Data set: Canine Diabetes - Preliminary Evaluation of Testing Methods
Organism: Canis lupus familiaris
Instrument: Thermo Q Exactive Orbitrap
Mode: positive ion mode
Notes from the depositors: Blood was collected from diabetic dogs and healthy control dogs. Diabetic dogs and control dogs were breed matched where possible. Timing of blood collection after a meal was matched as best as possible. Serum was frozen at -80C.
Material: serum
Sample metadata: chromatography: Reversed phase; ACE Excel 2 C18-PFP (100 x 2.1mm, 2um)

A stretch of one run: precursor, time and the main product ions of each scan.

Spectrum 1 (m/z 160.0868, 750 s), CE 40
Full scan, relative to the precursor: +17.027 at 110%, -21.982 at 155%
50.6218 50
50.8871 49
54.0875 44
55.9605 42
63.1523 48
130.4227 52
160.0862 100

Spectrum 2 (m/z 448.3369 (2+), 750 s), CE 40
73.0286 6
83.0854 7
85.0646 7
87.0803 16
89.0596 100
101.0599 8
101.0963 30
103.0756 44
115.1120 8
133.0858 10
145.1222 23
159.1384 22
203.1643 6
205.1433 7

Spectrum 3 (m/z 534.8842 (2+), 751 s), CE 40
78.5712 5
87.0441 11
89.0596 100
101.0960 10
103.0755 25
133.0860 12
147.1013 10
159.1375 10
167.2504 5
173.8719 5
191.1281 6
276.7933 5
334.7290 5
489.9543 6

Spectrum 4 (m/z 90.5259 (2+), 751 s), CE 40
54.7392 78
59.6245 83
70.0254 87
88.7131 94
103.4060 100
155.7112 89
169.4791 83

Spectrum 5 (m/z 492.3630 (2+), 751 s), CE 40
73.0286 11
83.3461 8
89.0596 100
89.4078 8
92.0769 12
103.0753 19
115.1120 9
118.0861 15
123.5025 8
133.0861 16
280.7423 9
550.5168 9
908.0608 11

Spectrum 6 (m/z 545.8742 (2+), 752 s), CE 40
86.0963 22
87.0441 17
89.0595 100
101.0591 15
101.0961 24
124.9997 28
184.0735 53
185.0780 18
202.6113 15
711.4476 19
755.4643 17
813.5043 25
857.5449 43
959.6019 17

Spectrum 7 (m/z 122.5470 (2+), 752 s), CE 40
56.9651 78
58.5048 9
67.5100 35
70.0126 8
74.9754 1
76.5151 39
79.0179 76
79.5197 3
85.5206 5
88.0232 100
88.5250 4
90.5258 7
97.0286 11
99.5310 11

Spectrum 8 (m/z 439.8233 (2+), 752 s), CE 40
82.9374 28
89.0595 100
101.0962 36
103.0752 49
139.6317 27
159.1380 32
167.9325 33
474.9835 27
493.9165 30
516.4573 26
528.7056 28
536.8218 29
636.5420 27
667.4760 31

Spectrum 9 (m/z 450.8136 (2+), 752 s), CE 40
68.5890 25
89.0595 36
296.9747 26
320.9742 28
623.4028 43
667.4230 100
717.7505 27
728.9614 30
740.0120 31
769.4808 98

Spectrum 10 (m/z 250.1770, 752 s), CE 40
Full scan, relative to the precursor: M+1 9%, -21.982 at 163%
112.1217 70
133.0352 75
217.1126 100
239.7353 74

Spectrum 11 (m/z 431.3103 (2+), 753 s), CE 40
62.0285 15
62.6198 15
62.6631 15
78.1399 15
89.0596 100
101.0601 18
106.1228 16
111.6650 15
165.0912 79
254.8303 17
304.5552 19
531.3555 21

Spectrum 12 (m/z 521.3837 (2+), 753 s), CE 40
73.0286 11
86.0966 10
87.0441 14
87.0803 6
89.0596 100
101.0599 11
101.0959 28
103.0755 24
133.0856 18
145.1220 14
147.1017 12
159.1383 14
184.0729 25
191.1277 10

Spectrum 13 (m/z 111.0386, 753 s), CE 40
56.9650 4
69.0699 9
72.9370 5
87.0041 72
88.0041 77
89.0018 16
92.0720 3
96.0091 21
97.0096 100
98.0072 26
105.0154 4
106.0147 8
109.1113 4

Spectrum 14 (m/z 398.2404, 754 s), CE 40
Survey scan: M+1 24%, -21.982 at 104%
184.0725 1
382.2072 1
398.2406 100

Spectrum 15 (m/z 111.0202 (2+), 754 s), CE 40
69.0701 7
87.0040 91
88.0042 73
89.0021 19
96.0095 26
97.0095 100
98.0073 31
106.0146 22
108.5172 7
113.9635 26
115.9635 35
116.9722 8
131.9742 8
133.9751 8

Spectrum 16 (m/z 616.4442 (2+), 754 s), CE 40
85.0647 4
87.0439 16
89.0596 100
92.0762 4
101.0599 9
101.0960 19
103.0754 24
133.0859 25
145.1220 12
147.1018 15
159.1382 14
177.1120 9
191.1274 5
205.1433 4

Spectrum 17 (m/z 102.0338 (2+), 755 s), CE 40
56.9651 34
58.5049 3
59.0606 18
60.0448 100
61.0398 14
61.0480 4
67.5100 12
76.5151 18
79.0178 9
85.5206 4
88.0233 12

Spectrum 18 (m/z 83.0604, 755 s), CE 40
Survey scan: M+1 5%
55.3140 6
56.0498 8
61.0954 8
83.0606 100

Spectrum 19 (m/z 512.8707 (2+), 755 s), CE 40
73.0284 7
85.0646 8
86.0963 7
89.0596 100
101.0597 11
101.0961 21
103.0756 42
115.1106 8
125.0003 9
133.0859 10
147.1020 8
159.1375 13
184.0733 22
862.4365 7

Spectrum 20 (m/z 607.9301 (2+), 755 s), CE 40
87.0440 21
87.0800 6
89.0596 100
101.0599 10
101.0962 20
103.0755 11
131.1067 5
133.0855 32
145.1222 5
147.1013 9
159.1382 9
191.1275 7
412.5193 6
464.3889 6

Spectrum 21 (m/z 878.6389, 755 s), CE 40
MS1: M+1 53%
115.1111 64
159.1383 100
229.8918 67
431.4290 71
435.6718 88

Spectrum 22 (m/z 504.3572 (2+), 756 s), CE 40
70.3842 10
73.0286 12
77.9946 9
83.2041 10
84.0994 12
87.0436 11
89.0596 100
103.0756 23
129.2550 10
133.0848 18
142.5987 10
446.7466 11
521.2439 11
605.5217 10

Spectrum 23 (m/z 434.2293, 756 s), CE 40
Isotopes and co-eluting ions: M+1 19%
59.0315 15
61.0108 14
75.0260 13
77.0417 100
79.0210 17
91.0575 47
93.0368 66
125.0002 8
272.2045 8
309.0538 9

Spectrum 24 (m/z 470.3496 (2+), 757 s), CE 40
72.8346 16
89.0596 100
92.0753 37
103.0752 29
115.1119 18
234.9650 19
251.4384 20
343.4349 19
468.6566 18

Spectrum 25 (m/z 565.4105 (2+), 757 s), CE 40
89.0596 100
90.8755 11
101.0599 12
103.0756 37
126.7538 9
133.0861 14
159.1384 14
177.1129 10
262.4852 11
525.1598 12
908.5815 12
911.6917 13

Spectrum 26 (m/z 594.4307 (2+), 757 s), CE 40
87.0440 15
87.0806 6
89.0597 100
101.0598 11
101.0962 27
103.0755 26
133.0857 24
145.1219 19
147.1017 14
159.1382 14
189.1488 6
191.1275 12
203.1639 13
205.1429 5

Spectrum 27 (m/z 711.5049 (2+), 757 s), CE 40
101.0596 30
103.0756 31
104.0256 18
133.0856 100
159.1383 85
177.1120 22
193.7543 18
205.1442 19
1285.7600 22
1334.2268 26

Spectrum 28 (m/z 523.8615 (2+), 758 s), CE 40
86.0970 16
89.0596 100
101.0961 19
103.0751 69
104.1067 32
115.1115 19
133.6827 16
159.1374 30
184.0733 60
188.1784 16
711.4449 24
813.5053 34
871.5432 24
915.5729 20

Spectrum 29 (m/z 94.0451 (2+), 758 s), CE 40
54.0341 3
59.5213 19
68.0496 2
68.5265 14
71.0291 100
71.5296 12
72.0280 5
80.0344 50
80.5348 11
81.0331 4
82.5371 15
91.5424 4
100.0243 4
118.0349 2

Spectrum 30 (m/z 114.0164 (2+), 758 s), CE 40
59.5214 8
62.0238 4
68.5267 6
71.0292 100
71.5298 7
74.0602 7
80.0346 52
80.5351 3
82.5371 23
90.0007 7
91.0010 8
99.0061 8
100.0061 7
121.9661 4

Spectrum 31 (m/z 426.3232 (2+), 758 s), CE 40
75.4704 14
84.1757 14
86.0967 19
89.0594 100
89.3581 13
91.8260 13
101.0598 17
101.0962 24
103.0755 58
117.0906 20
143.8616 14
159.1376 21
269.0713 15
344.1984 17

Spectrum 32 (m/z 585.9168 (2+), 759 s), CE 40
87.0441 9
89.0596 100
101.0958 7
103.0755 13
109.7961 6
133.0860 14
147.1012 13
159.1376 14
289.7363 6
669.5810 8
729.9711 7
927.4326 7
964.0530 7
1132.5961 8

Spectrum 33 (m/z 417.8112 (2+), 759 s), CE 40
58.7170 6
59.0494 100
89.0596 13
96.4698 7
100.8748 8
241.1109 7
277.6345 7
332.0654 10
669.3110 8
678.0241 8
755.7230 9
761.4622 9
778.7040 8

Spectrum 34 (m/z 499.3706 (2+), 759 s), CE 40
87.0440 13
87.0806 15
89.0596 100
101.0960 32
103.0755 31
115.1117 8
117.0908 6
131.1063 7
133.0855 14
145.1221 12
147.1018 18
159.1382 19
191.1273 7
203.1637 6

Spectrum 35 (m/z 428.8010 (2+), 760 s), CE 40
60.5660 17
75.8108 18
84.7003 18
85.0284 30
85.9177 17
92.0765 70
103.0758 18
105.1610 17
119.1891 17
165.0909 100
847.8262 23

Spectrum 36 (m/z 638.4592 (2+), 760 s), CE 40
89.0596 100
103.0751 19
120.7896 8
128.3298 8
133.0860 17
133.9908 8
147.1019 17
167.6763 11
296.3443 9
404.2164 9
457.4214 8
501.5274 10
734.6224 9
976.2230 9

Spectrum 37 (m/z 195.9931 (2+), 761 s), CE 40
51.9403 64
72.9371 23
84.9378 25
85.9457 44
102.9485 52
113.9636 47
125.9642 67
126.9726 25
131.9741 68
143.9747 42
144.9825 41
149.9608 76
155.9742 100
178.9910 26

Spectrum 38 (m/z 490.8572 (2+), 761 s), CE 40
80.9254 11
81.5829 12
87.0441 13
87.0806 17
89.0596 100
90.9033 11
101.0592 12
101.0961 16
103.0756 24
123.3455 11
131.1341 13
147.1018 25
285.9922 12

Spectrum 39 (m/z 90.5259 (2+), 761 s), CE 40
52.2463 83
71.1310 83
112.0464 96
116.5160 82
146.3340 93
148.2654 95
177.0815 100

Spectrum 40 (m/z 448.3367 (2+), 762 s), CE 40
70.8732 25
77.1786 22
85.0087 22
88.4572 22
89.0596 100
102.9042 30
103.0755 29
110.0772 22
132.3536 27
181.3619 26
327.6158 27

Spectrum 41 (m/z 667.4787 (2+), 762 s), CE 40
101.0594 66
101.0957 30
103.0755 76
131.1068 30
133.0860 100
145.1222 70
147.1019 30
151.7543 20
159.1375 61
191.1286 26
203.1647 22
440.8911 19
738.8801 20
826.6891 21

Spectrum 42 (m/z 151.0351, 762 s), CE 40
57.9350 2
67.9350 2
69.9937 2
78.9990 4
87.0040 5
88.0043 84
91.0543 1
97.0095 100
106.0147 11
111.0201 11
115.9641 30
116.9722 10
133.9745 17
138.9799 4

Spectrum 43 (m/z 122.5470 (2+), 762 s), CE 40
56.9651 72
58.5047 9
67.5100 35
70.0126 6
74.9754 1
76.5151 36
79.0179 70
79.5197 3
85.5206 4
88.0231 100
88.5250 4
90.5259 7
97.0286 8
99.5310 9

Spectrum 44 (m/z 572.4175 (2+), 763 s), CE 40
83.0853 7
87.0440 14
87.0803 6
89.0597 100
101.0599 18
101.0959 27
103.0754 25
133.0856 22
145.1219 16
147.1011 7
159.1382 20
191.1278 13
203.1649 7
205.1436 6

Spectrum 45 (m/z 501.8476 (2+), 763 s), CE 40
79.0542 34
89.0596 87
91.0543 37
93.0699 27
95.0856 29
101.0961 26
313.7381 22
361.2716 100
373.2181 21
605.6715 22
667.4164 28
725.4541 28
769.4885 69
813.5129 33

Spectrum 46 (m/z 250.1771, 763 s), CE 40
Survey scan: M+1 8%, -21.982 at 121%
52.8967 35
74.9089 45
85.9832 42
106.9703 44
142.1078 42
203.9407 45
227.2227 49
250.1777 100

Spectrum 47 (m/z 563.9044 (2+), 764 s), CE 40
87.0441 10
89.0596 100
101.0600 9
101.0958 7
103.0755 30
133.0860 22
145.1220 8
147.1018 8
159.1376 13
189.1481 8
191.1274 8
203.1662 7
210.1565 6
726.4007 6

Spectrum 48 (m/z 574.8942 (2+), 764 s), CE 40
89.0595 100
101.0961 26
101.5877 18
159.1377 28
173.1891 17
351.4907 21
435.8043 22
532.5894 18
793.8296 22
872.5329 25
909.3583 20
912.2015 19
915.5747 25
1018.6669 21

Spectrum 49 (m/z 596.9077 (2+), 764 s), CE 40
89.0595 100
92.0752 35
103.0751 39
159.1383 30
229.0009 21
296.0131 22
528.5792 22
591.7148 21
799.4940 33
857.5388 26
959.6019 43
1003.6041 28
1004.6255 28
1061.6703 25

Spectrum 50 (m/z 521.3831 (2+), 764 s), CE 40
86.0967 39
87.0444 7
89.0599 37
101.0600 6
103.0754 18
104.1071 7
115.1115 8
124.9998 27
133.0860 7
147.1013 6
184.0732 100
185.0772 9
636.3214 6
887.8490 6

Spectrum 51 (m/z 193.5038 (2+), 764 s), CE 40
58.0655 13
83.4320 11
84.9372 38
102.9478 66
114.9482 12
120.9592 14
125.9638 56
135.0440 92
143.9746 52
147.9173 11
155.9743 100
178.9909 21
242.6201 13
354.7224 12

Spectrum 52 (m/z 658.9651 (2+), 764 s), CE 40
103.0750 29
107.4189 28
133.0859 100
147.1018 35
159.1375 38
353.6107 27
406.1654 28
474.9259 28
604.4503 29
652.4009 27
841.0897 36
1208.4838 31

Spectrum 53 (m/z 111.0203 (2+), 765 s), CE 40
87.0039 80
87.5054 8
88.0041 75
89.0018 6
96.0095 10
97.0096 100
98.0073 27
99.5118 7
106.0147 25
113.9635 24
115.9638 41
117.9595 8
131.9741 23
133.9746 7

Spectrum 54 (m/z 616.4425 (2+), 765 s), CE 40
87.0441 16
89.0594 100
103.0753 15
124.1181 7
133.0855 15
159.1384 9
317.2009 8
472.3152 8
625.8267 10

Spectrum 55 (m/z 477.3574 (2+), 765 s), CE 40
87.0803 12
89.0596 100
101.0596 12
101.0961 37
103.0751 57
145.1220 14
145.6055 7
147.1010 15
159.1383 34
244.6077 7
361.8673 7
381.4882 7
407.3918 8
764.1697 8

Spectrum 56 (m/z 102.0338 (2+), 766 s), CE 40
56.9651 26
58.5050 1
59.0606 19
60.0448 100
61.0398 11
61.0480 4
67.5100 14
76.5152 16
79.0179 6
85.5207 1
88.0232 10
97.0283 1

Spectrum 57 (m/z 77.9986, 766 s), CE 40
60.0447 100
61.5970 9
71.5265 8

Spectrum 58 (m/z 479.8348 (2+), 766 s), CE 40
88.3685 51
89.0416 42
92.0754 100
102.7391 45
103.0752 43
213.9569 46
222.9884 49
330.2697 54
623.3975 78
718.9938 49
725.4810 64
827.5252 75

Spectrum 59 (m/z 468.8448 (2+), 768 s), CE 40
73.0285 15
89.0595 100
92.0761 54
103.0753 24
147.1009 16
169.2660 13
194.3055 14
204.4982 13
287.0493 15
402.3799 15
671.3564 17
765.0045 18
819.3124 16
828.6072 16

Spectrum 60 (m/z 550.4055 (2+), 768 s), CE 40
85.0650 6
87.0441 21
87.0803 10
89.0596 100
101.0598 16
101.0961 22
103.0752 37
133.0860 9
145.1220 18
147.1012 11
159.1377 34
203.1639 9
205.1432 7
959.2222 5

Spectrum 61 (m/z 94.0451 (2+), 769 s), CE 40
50.5161 2
54.0343 4
59.5214 12
68.5266 13
71.0291 100
71.5297 15
72.0279 8
80.0344 47
80.5351 7
81.0331 4
82.5370 16
91.5424 4
96.0443 2
100.0240 2

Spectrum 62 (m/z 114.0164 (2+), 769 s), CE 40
59.5213 10
68.5263 6
71.0291 100
71.5296 7
74.0600 6
80.0344 43
80.5349 4
82.5371 17
90.0003 8
91.0008 10
99.0061 13
100.0055 8
121.9661 5
123.9643 4

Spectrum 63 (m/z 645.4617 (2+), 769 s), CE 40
89.0595 100
101.0962 14
103.0756 40
115.1115 13
117.0913 7
133.0866 42
147.1014 13
159.1377 27
173.1538 12
177.1121 8
191.1277 9
372.2946 8
464.1894 9
1263.8295 7

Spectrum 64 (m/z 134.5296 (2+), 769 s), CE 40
71.0291 9
90.0006 56
91.0007 28
99.0060 100
99.5077 9
100.0058 53
101.5086 25
102.5083 10
108.0111 15
110.5139 10
119.9573 19
121.9569 11
137.9673 16
139.9672 9

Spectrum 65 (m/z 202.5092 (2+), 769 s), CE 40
53.5040 68
83.7905 81
84.6826 68
90.1314 69
144.1476 86
155.9749 100
246.2337 76
328.7983 73

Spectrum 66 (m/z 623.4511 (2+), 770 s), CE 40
87.0444 22
89.0595 100
101.0600 11
101.0958 8
103.0752 13
133.0856 28
145.1227 10
147.1018 22
159.1385 10
177.1126 12
191.1275 9
203.1648 10
1039.3419 7
1093.6173 7

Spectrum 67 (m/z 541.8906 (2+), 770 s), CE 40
78.7144 12
81.4246 15
87.0440 16
89.0594 100
101.0599 17
103.0751 33
104.4241 15
133.0860 28
150.7454 15
157.7602 14
159.1376 26
351.2370 14

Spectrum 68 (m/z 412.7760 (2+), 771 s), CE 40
67.6411 12
70.4288 12
78.9181 11
86.0963 73
87.0001 12
125.0008 15
163.0152 20
228.8052 13
319.1938 71
337.2030 100
371.0705 13
371.3685 16
506.3603 57

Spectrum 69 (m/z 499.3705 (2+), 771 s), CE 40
83.9767 16
89.0599 100
101.0598 20
103.0756 58
105.2843 15
114.4507 16
115.1121 18
133.0861 19
247.3499 17
582.3303 19
617.8907 16
753.8679 20
930.8263 19
982.8223 18

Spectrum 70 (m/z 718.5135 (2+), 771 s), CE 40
103.0756 100
129.0916 28
133.0859 45
133.3770 24
145.1229 24
159.1384 47
184.0735 32
194.6943 25
239.7111 28
370.0158 28
415.4601 24
514.5480 28
875.1876 26
1057.8167 39

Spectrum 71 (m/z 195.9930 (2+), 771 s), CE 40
51.9403 57
68.9429 42
72.9372 43
102.9484 69
103.9559 37
113.9635 59
125.9640 65
126.9720 22
131.9742 46
143.9747 39
149.9610 71
155.9743 100
167.9713 38
178.9909 23

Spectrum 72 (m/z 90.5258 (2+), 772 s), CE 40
50.4965 100
50.8191 86
59.7675 84
61.3508 95
63.8943 92
94.8421 90
99.3972 100
111.3554 96
156.2285 88
169.5734 95
177.6214 85

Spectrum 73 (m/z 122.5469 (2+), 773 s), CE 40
56.9650 77
58.5047 8
67.5099 35
70.0125 7
76.5150 38
77.0169 1
79.0179 72
79.5197 3
85.5205 5
88.0231 100
88.5248 5
90.5259 8
97.0285 9
99.5309 9

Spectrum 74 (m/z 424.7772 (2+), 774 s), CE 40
71.0733 16
86.0966 58
93.0363 16
97.6629 14
105.1329 14
163.0144 17
210.2273 13
212.8392 14
243.2257 14
343.1960 100
506.3606 33
615.7106 16
644.4883 15
722.1293 15

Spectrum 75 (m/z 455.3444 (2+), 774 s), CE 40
66.6134 14
89.0596 100
103.0755 77
159.1376 37
168.8864 16
212.9285 16
233.6640 16
352.3387 14
355.4903 17
361.4839 16
515.2510 17
533.1609 15
701.1730 19
706.3355 20

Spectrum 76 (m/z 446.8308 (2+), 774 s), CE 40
66.0415 84
89.0596 100
138.8399 74
141.0295 68
168.8335 81
272.3818 77
292.7463 88
409.6659 79
485.9752 85
593.3574 86

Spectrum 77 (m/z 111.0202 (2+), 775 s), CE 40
87.0040 55
88.0040 70
89.0021 26
96.0095 5
97.0096 100
98.0073 22
98.5118 5
106.0150 20
108.5175 6
113.9635 19
115.9637 37
116.9718 5
131.9740 12
133.9741 16

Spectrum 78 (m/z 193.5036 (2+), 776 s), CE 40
58.0653 12
59.3999 12
84.9372 16
92.0816 15
102.9485 67
120.9585 17
125.9642 79
126.9637 15
135.0440 78
137.1633 13
143.9747 53
155.9746 100
178.9910 42
255.3227 13

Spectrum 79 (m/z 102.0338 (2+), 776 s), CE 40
56.9651 17
58.5048 2
59.0606 19
60.0447 100
61.0398 11
61.0480 4
67.5099 8
76.5151 10
79.0179 7
85.5203 2
88.0231 8

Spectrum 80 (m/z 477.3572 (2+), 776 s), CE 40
70.2874 60
77.6684 58
89.0599 100
145.8921 60
176.8002 67
468.5507 72

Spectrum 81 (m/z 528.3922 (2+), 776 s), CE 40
79.0543 8
85.1013 17
87.0445 7
87.0803 9
89.0595 100
101.0594 10
101.0961 8
103.0757 43
115.1120 7
133.0861 22
147.1019 23
159.1383 18
387.2887 19
511.3854 20

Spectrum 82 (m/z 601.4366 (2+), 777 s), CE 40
87.0443 11
89.0596 100
92.0769 10
101.0595 20
101.0958 22
103.0754 41
133.0866 31
145.1226 8
147.1020 18
159.1377 39
173.1539 8
191.1275 8
203.1637 8
937.4589 8

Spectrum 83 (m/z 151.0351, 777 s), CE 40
57.9350 1
67.9352 2
78.9988 6
87.0040 6
88.0043 85
91.0544 3
97.0096 100
106.0147 14
111.0203 11
115.9638 24
116.9719 8
133.9744 15
138.9798 4

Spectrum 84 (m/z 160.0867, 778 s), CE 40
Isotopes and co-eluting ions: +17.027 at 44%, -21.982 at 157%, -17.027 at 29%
60.3711 23
73.4744 26
74.1815 29
98.4422 24
160.0870 100

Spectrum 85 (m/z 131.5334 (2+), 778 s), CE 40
87.0040 7
88.0043 68
89.0020 14
97.0095 100
97.5116 4
98.0072 27
99.5120 22
100.5100 6
106.0146 12
108.5174 10
115.9641 21
116.9720 9
117.9594 5
133.9744 15

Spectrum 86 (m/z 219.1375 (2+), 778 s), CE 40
55.0546 20
55.7109 18
56.9651 100
60.7028 20
69.0700 40
71.0858 25
87.3642 17
153.9372 30
182.2636 20
187.1169 26
190.3890 18
316.7651 22

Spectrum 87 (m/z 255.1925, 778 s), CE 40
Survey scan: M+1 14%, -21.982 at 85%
84.1127 13
87.0590 12
150.9364 12
165.0343 12
255.1924 100

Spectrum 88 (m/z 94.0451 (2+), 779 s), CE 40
59.5213 18
68.5266 13
71.0291 100
71.5298 15
72.0280 6
80.0343 67
80.5349 10
81.0331 5
82.5370 12
83.0379 3
89.0396 2
91.5424 7
100.0244 7
118.0349 3

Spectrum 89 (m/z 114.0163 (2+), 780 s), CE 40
59.5214 10
62.0238 5
68.5265 9
71.0291 100
71.5298 6
74.0599 6
80.0344 43
82.5371 19
90.0006 12
91.0009 12
99.0059 13
100.0058 10
119.9568 4
121.9661 8

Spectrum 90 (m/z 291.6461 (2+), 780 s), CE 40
56.9651 53
57.0701 23
67.0545 21
86.0965 76
104.1068 71
124.9997 53
138.5299 100
157.5378 18
184.0736 67
198.9672 24
216.9775 12
240.0996 46
291.6465 58
343.1956 75

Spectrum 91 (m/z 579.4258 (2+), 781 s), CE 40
87.0441 10
89.0595 100
98.6384 8
103.0755 46
107.0706 8
133.0861 14
147.1017 14
159.1374 28
203.1652 8
213.2433 7
339.6003 10
357.6316 7
730.1642 7
765.8779 8
